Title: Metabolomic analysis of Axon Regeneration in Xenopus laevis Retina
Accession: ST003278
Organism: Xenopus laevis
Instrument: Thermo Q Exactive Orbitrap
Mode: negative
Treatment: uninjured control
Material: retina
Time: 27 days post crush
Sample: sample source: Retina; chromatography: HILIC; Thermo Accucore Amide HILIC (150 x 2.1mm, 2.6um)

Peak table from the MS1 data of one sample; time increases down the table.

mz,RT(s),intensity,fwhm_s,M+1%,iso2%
138.0046,129,1.1e4,18,-,-
192.9284,129,1.1e4,8,-,-
235.8054,129,1.1e4,4,-,-
141.8671,129,1.1e4,7,-,-
188.8609,129,1.0e4,4,-,-
125.8992,129,1.0e4,16,-,-
196.9465,129,1.0e4,5,-,-
144.8940,129,1.0e4,16,-,-
126.8800,129,9.6e3,8,-,-
315.6938,129,9.5e3,9,-,-
264.9347,129,9.3e3,4,-,-
298.9432,129,9.1e3,15,-,-
197.8893,129,9.0e3,8,-,-
119.9459,129,9.0e3,8,-,-
332.9222,129,8.5e3,19,-,-
248.8870,129,8.4e3,4,-,-
170.9435,129,8.0e3,4,-,-
114.9887,129,8.0e3,24,-,-
325.1846,129,7.7e3,8,-,-
301.7694,129,7.7e3,4,-,-
145.9408,129,7.6e3,7,-,-
252.7367,129,7.3e3,4,-,-
125.8980,129,7.1e3,20,-,-
144.8926,129,7.0e3,12,-,-
251.7869,129,6.8e3,8,-,-
161.8749,129,6.8e3,14,-,-
263.1151,129,6.6e3,4,-,-
349.9129,129,6.3e3,7,-,-
299.7718,129,6.3e3,10,-,-
249.7892,129,6.2e3,8,-,-
188.9326,129,6.0e3,23,-,-
197.9627,129,5.7e3,12,-,-
238.9316,129,5.7e3,9,-,-
152.9246,129,5.7e3,12,-,-
117.0183,129,5.7e3,4,-,-
202.7957,129,5.6e3,8,-,-
225.8970,129,5.5e3,13,-,-
199.7993,129,5.4e3,6,-,-
169.8488,129,5.4e3,12,-,-
98.9056,129,5.4e3,16,-,-
262.7668,129,5.1e3,7,-,-
353.9085,129,5.0e3,4,-,-
309.6998,129,5.0e3,12,-,-
248.7410,129,4.9e3,13,-,-
215.8682,129,4.9e3,8,-,-
331.6554,129,4.8e3,8,-,-
118.9297,129,4.8e3,14,-,-
268.7772,129,4.7e3,4,-,-
238.8582,129,4.7e3,8,-,-
186.8455,129,4.7e3,12,-,-
228.0512,129,4.7e3,10,-,-
181.8993,129,4.6e3,18,-,-
174.8643,129,4.6e3,10,-,-
183.8476,129,4.5e3,6,-,-
321.1029,129,4.5e3,10,-,-
171.8703,129,4.5e3,21,-,-
172.0831,129,4.4e3,7,-,-
115.0025,129,4.4e3,12,-,-
264.7645,129,4.4e3,12,-,-
121.9430,129,4.4e3,13,-,-
326.8302,129,4.4e3,16,-,-
130.9565,129,4.3e3,7,-,-
236.0807,129,4.3e3,18,-,-
339.2002,129,4.3e3,18,-,-
336.8592,129,4.3e3,13,-,-
210.8836,129,4.2e3,15,-,-
253.7842,129,4.2e3,9,-,-
160.8375,129,4.2e3,7,-,-
100.9038,129,4.0e3,15,-,-
329.6575,129,4.0e3,9,-,-
400.9096,129,3.9e3,23,-,-
111.0189,129,3.9e3,13,-,-
278.7115,129,3.9e3,7,-,-
167.8507,129,3.8e3,10,-,-
145.9488,129,3.8e3,13,-,-
194.9238,129,3.7e3,23,-,-
333.6532,129,3.7e3,7,-,-
258.8296,129,3.4e3,9,-,-
232.9317,129,3.3e3,7,-,-
290.7546,129,3.3e3,13,-,-
142.8553,129,3.2e3,12,-,-
135.0748,129,3.2e3,9,-,-
148.9037,129,3.2e3,19,-,-
303.7667,129,3.1e3,9,-,-
121.9120,129,3.1e3,8,-,-
154.9228,129,3.0e3,9,-,-
214.8200,129,3.0e3,12,-,-
247.8902,129,2.9e3,25,-,-
266.7618,129,2.9e3,12,-,-
139.8960,129,2.7e3,17,-,-
116.9274,129,2.6e3,25,-,-
281.7147,129,2.6e3,8,-,-
156.9957,129,2.5e3,5,-,-
150.0023,129,2.5e3,12,-,-
194.0124,129,2.4e3,20,-,-
292.7528,129,2.4e3,13,-,-
265.9509,129,2.4e3,21,-,-
273.7417,129,2.3e3,27,-,-
277.7580,129,1.9e3,6,-,-
246.7527,129,1.9e3,14,-,-
356.6809,129,1.9e3,10,-,-
280.9086,129,1.7e3,6,-,-
102.9009,129,1.5e3,14,-,-
93.0067,130,2.4e4,5,-,-
78.9176,130,2.4e4,9,-,-
80.9156,130,2.3e4,10,-,-
84.9499,130,1.2e4,5,-,-
188.8436,130,5.4e3,10,-,-
172.0911,130,5.0e3,17,-,-
520.9106,130,3.7e3,26,-,-
306.9194,130,3.0e3,25,-,-
168.8748,130,2.6e3,12,-,-
167.9003,130,1.6e3,7,-,-
187.8937,132,5.4e3,16,-,-
165.9022,132,2.9e3,6,-,-
98.9478,132,2.0e3,6,-,-
68.9944,134,2.7e4,6,-,-
247.7493,134,6.1e3,4,-,-
144.8534,134,3.8e3,20,-,-
87.7149,134,2.8e3,6,-,-
459.1767,134,2.4e3,16,-,-
258.8191,137,2.9e3,38,-,-
332.1231,137,2.4e3,29,-,-
261.8135,137,1.8e3,12,-,-
139.0010,139,3.7e4,21,3,-
248.9605,139,3.7e4,6,-,-
208.7861,139,2.9e4,9,-,-
135.9700,139,2.4e4,4,-,-
129.9748,139,2.3e4,4,-,-
316.9481,139,1.5e4,7,-,-
105.9593,139,1.2e4,15,-,-
422.2305,139,1.2e4,6,-,-
138.0046,139,1.1e4,5,-,-
197.8025,139,9.3e3,25,-,-
196.9465,139,9.0e3,9,-,-
179.9021,139,7.8e3,10,-,-
311.1690,139,6.2e3,12,-,-
156.0558,139,5.2e3,5,-,-
108.9345,139,4.8e3,15,-,-
836.5251,139,4.4e3,7,-,-
256.8220,139,4.4e3,24,-,-
126.9040,139,3.1e3,9,-,-
124.9540,139,3.0e3,15,-,-
131.0341,139,2.6e3,8,-,-
140.9853,139,2.5e3,15,-,-
110.9327,139,2.2e3,9,-,-
87.7167,139,1.9e3,8,-,-
432.0966,139,1.6e3,26,-,-
219.0902,139,1.6e3,6,-,-
224.0771,139,1.6e3,5,-,-
189.8920,139,1.5e3,16,-,-
789.4343,139,1.5e3,5,-,-
789.4090,140,2.8e3,9,-,-
107.9927,141,3.9e4,5,-,-
84.9499,141,3.2e4,5,-,-
80.9156,141,1.9e4,6,-,-
78.9176,141,1.9e4,3,-,-
118.0135,141,8.1e3,9,-,-
247.7495,141,4.2e3,8,-,-
89.0232,141,3.5e3,7,-,-
128.9586,142,3.9e4,6,-,-
186.0014,142,3.6e4,8,-,-
201.8212,142,2.0e4,7,-,-
135.9700,142,1.8e4,15,-,-
102.9556,142,1.4e4,4,-,-
199.8231,142,1.2e4,7,-,-
112.9824,142,1.1e4,28,-,-
226.7607,142,9.8e3,3,-,-
325.1846,142,7.1e3,7,-,-
834.5092,142,6.7e3,8,57,-
195.8054,142,6.7e3,4,-,-
267.9530,142,6.5e3,6,-,-
172.0832,142,5.9e3,9,-,-
245.9473,142,5.9e3,6,-,-
90.9935,142,5.5e3,6,-,-
105.0182,142,5.2e3,7,-,-
249.9422,142,4.2e3,35,-,-
837.5277,142,3.2e3,9,-,-
87.7148,142,3.1e3,23,-,-
100.9027,142,2.7e3,16,-,-
219.8552,142,2.4e3,7,-,-
171.8311,142,1.7e3,10,-,-
87.7177,143,2.1e3,8,-,-
158.8700,144,2.1e3,10,-,-
159.8686,145,1.8e4,7,-,-
142.8957,145,1.6e4,8,-,-
180.8779,145,4.9e3,15,-,-
309.9585,145,4.9e3,22,-,-
288.0875,145,3.5e3,12,-,-
229.7908,145,2.8e3,48,-,-
264.1356,145,2.4e3,25,-,-
315.1159,145,2.0e3,19,-,-
181.8601,145,1.8e3,12,-,-
209.0613,145,1.7e3,8,-,-
112.9964,145,1.5e3,17,-,-
134.8604,145,1.4e3,13,-,-
107.9927,146,2.2e4,4,-,-
102.9556,146,8.5e3,4,-,-
195.8053,146,4.7e3,21,-,-
160.8378,146,2.4e3,9,-,-
180.8778,147,3.5e3,5,-,-
68.9944,148,2.3e4,4,-,-
195.8160,148,2.9e3,14,-,-
156.8727,148,1.4e3,9,-,-
128.9586,150,3.0e4,6,-,-
186.1031,150,2.7e4,16,-,-
182.8099,150,2.3e4,9,-,-
248.9605,150,2.3e4,6,-,-
144.9909,150,1.6e4,8,-,-
173.0843,150,1.3e4,9,-,-
316.9480,150,1.2e4,5,-,-
172.0835,150,6.9e3,7,-,-
146.9650,150,6.4e3,5,-,-
203.8192,150,4.1e3,4,-,-
127.8962,150,4.0e3,16,-,-
217.8653,150,1.6e3,10,-,-
138.8592,151,3.4e4,18,-,-
196.8108,151,2.7e4,10,11,-
159.8686,151,1.5e4,10,-,-
195.8056,151,6.9e3,10,-,-
486.0683,151,1.4e3,13,-,-
180.9724,152,2.1e4,3,-,-
142.8957,152,1.1e4,5,-,-
162.8354,152,4.5e3,6,-,-
107.9846,154,2.1e3,7,-,-
87.7136,154,1.9e3,38,-,-
112.9719,154,1.6e3,10,-,-
164.0040,156,1.7e4,5,-,-
91.0024,157,2.9e4,6,-,-
139.0010,157,2.7e4,5,-,-
180.8990,157,2.3e4,4,-,-
170.8701,157,2.3e4,4,-,-
214.8797,157,1.6e4,3,-,-
189.9311,157,1.6e4,4,-,-
93.0067,157,1.5e4,4,-,-
224.8266,157,1.4e4,4,-,-
146.9377,157,1.3e4,4,-,-
173.0843,157,1.1e4,5,-,-
102.9556,157,9.2e3,10,-,-
185.8651,157,8.1e3,4,-,-
231.8104,157,7.1e3,8,-,-
273.8274,157,4.5e3,5,-,-
288.0879,157,4.3e3,10,-,-
197.8893,157,3.7e3,8,-,-
141.8671,157,3.5e3,4,-,-
789.4216,157,3.5e3,6,-,-
108.9345,157,3.2e3,7,-,-
146.9074,157,2.7e3,19,-,-
436.0716,157,2.2e3,27,-,-
993.3763,157,1.9e3,6,-,-
159.0066,157,1.8e3,6,-,-
149.0098,157,1.7e3,14,-,-
635.6510,157,1.6e3,6,-,-
91.8759,157,1.5e3,17,-,-
595.3257,157,1.5e3,15,-,-
144.9908,159,1.7e4,8,-,-
181.0359,159,6.3e3,12,-,-
135.0302,160,2.2e4,9,-,-
80.9736,161,3.7e4,5,-,-
105.0181,162,6.8e3,6,-,-
129.9747,163,1.1e4,3,-,-
102.9556,163,7.8e3,4,-,-
172.0910,163,6.5e3,15,-,-
219.8551,163,3.7e3,13,-,-
221.8522,163,3.5e3,13,-,-
408.1793,163,2.5e3,12,-,-
107.9846,163,1.9e3,9,-,-
265.9508,163,1.4e3,5,-,-
186.0014,164,4.0e4,8,7,-
128.9585,164,3.7e4,7,-,-
180.9724,164,3.5e4,4,-,-
180.8990,164,3.3e4,3,-,-
189.8575,164,3.3e4,5,-,-
178.8148,164,3.2e4,7,-,-
68.9944,164,3.1e4,9,-,-
259.8164,164,3.0e4,8,-,-
181.0361,164,2.9e4,7,-,-
186.1030,164,2.8e4,6,-,-
196.8108,164,2.7e4,8,-,-
155.8733,164,2.7e4,7,-,-
135.9700,164,2.7e4,8,-,-
248.9605,164,2.7e4,7,-,-
171.0072,164,2.4e4,9,8,26
136.8609,164,2.1e4,8,-,-
176.8167,164,2.1e4,7,-,-
209.8334,164,2.0e4,9,-,-
170.8701,164,1.9e4,8,-,-
231.9315,164,1.9e4,8,-,-
158.8459,164,1.8e4,5,-,-
235.9260,164,1.7e4,7,-,-
173.0843,164,1.5e4,4,14,-
316.9480,164,1.4e4,8,-,-
146.9377,164,1.4e4,8,-,-
172.8672,164,1.3e4,9,-,-
314.1125,164,1.2e4,9,-,-
123.9010,164,1.2e4,9,-,-
252.0142,164,1.2e4,8,-,-
179.9021,164,9.9e3,8,-,-
138.8592,164,9.9e3,7,-,-
197.8025,164,9.9e3,5,-,-
166.8324,164,9.5e3,9,-,-
161.8415,164,9.4e3,9,-,-
206.7890,164,9.2e3,5,-,-
138.0046,164,9.1e3,9,-,-
182.8961,164,8.7e3,8,-,-
136.9088,164,8.4e3,8,-,-
174.0940,164,8.4e3,9,-,-
180.8129,164,8.3e3,6,-,-
204.7911,164,8.0e3,6,-,-
118.0035,164,7.9e3,12,-,-
155.9696,164,7.5e3,9,-,-
157.8716,164,7.4e3,7,-,-
264.9346,164,7.4e3,7,-,-
384.9358,164,7.2e3,7,-,-
225.8971,164,7.2e3,6,-,-
146.9650,164,7.2e3,9,-,-
253.8269,164,6.8e3,9,-,-
287.0783,164,6.6e3,9,-,-
156.0558,164,6.6e3,8,-,-
256.8221,164,6.4e3,8,-,-
249.0993,164,6.3e3,9,-,-
191.8546,164,6.2e3,7,-,-
195.8053,164,6.2e3,5,-,-
203.0182,164,6.1e3,8,-,-
277.1308,164,6.0e3,9,-,-
263.1151,164,5.8e3,9,-,-
157.8703,164,5.8e3,12,-,-
196.9465,164,5.7e3,10,-,-
197.9627,164,5.7e3,7,-,-
119.9459,164,5.6e3,7,-,-
157.8622,164,5.6e3,7,-,-
312.9730,164,5.6e3,41,-,-
167.9310,164,5.6e3,9,-,-
265.8511,164,5.5e3,10,-,-
215.8682,164,5.4e3,6,-,-
126.8799,164,5.4e3,6,-,-
145.9408,164,5.3e3,5,-,-
245.9473,164,5.2e3,7,-,-
232.9294,164,5.1e3,6,-,-
126.9348,164,5.1e3,9,-,-
258.8191,164,4.9e3,8,-,-
214.8796,164,4.9e3,5,-,-
321.1028,164,4.8e3,9,-,-
231.0708,164,4.7e3,10,-,-
217.8653,164,4.7e3,7,-,-
190.0035,164,4.6e3,14,-,-
188.8968,164,4.6e3,5,-,-
181.8992,164,4.5e3,7,-,-
267.8482,164,4.5e3,5,-,-
170.9435,164,4.4e3,7,-,-
327.0238,164,4.4e3,8,-,-
318.0874,164,4.4e3,8,-,-
161.8490,164,4.3e3,6,-,-
199.7992,164,4.2e3,9,-,-
188.9326,164,4.0e3,8,-,-
181.8368,164,3.9e3,10,-,-
117.0182,164,3.9e3,10,-,-
118.9297,164,3.5e3,13,-,-
163.8461,164,3.5e3,7,-,-
258.9160,164,3.5e3,8,-,-
174.8642,164,3.3e3,6,-,-
260.8161,164,3.0e3,7,-,-
279.0391,164,2.8e3,8,-,-
224.8033,164,2.8e3,7,-,-
198.0264,164,2.8e3,7,-,-
261.8134,164,2.6e3,8,-,-
194.9238,164,2.5e3,7,-,-
194.1029,164,2.4e3,8,-,-
306.9194,164,2.4e3,6,-,-
142.9088,164,2.4e3,6,-,-
224.0771,164,2.4e3,17,-,-
160.0066,164,2.4e3,10,-,-
272.0624,164,2.3e3,9,-,-
211.8305,164,2.1e3,25,-,-
297.1532,164,2.1e3,9,-,-
130.9567,164,2.1e3,7,-,-
400.9095,164,2.0e3,5,-,-
122.9747,164,2.0e3,14,-,-
159.8592,164,1.9e3,23,-,-
993.3422,164,1.8e3,9,-,-
348.9491,164,1.7e3,7,-,-
156.9957,164,1.6e3,6,-,-
183.9195,164,1.5e3,7,-,-
139.0010,165,3.0e4,8,-,-
164.0040,165,1.6e4,8,-,-
344.9792,165,1.6e4,46,-,-
168.9886,165,1.5e4,45,-,-
294.9823,165,1.1e4,52,-,-
172.0831,165,1.0e4,7,-,-
222.8296,165,6.6e3,9,-,-
224.8266,165,6.6e3,9,-,-
114.0163,165,6.1e3,8,-,-
228.9938,165,5.4e3,9,-,-
329.1314,165,4.5e3,5,-,-
238.9316,165,4.2e3,7,-,-
125.8992,165,3.8e3,9,-,-
368.0841,165,3.8e3,23,-,-
207.9182,165,3.6e3,8,-,-
159.8686,165,3.6e3,19,-,-
288.0878,165,3.5e3,6,-,-
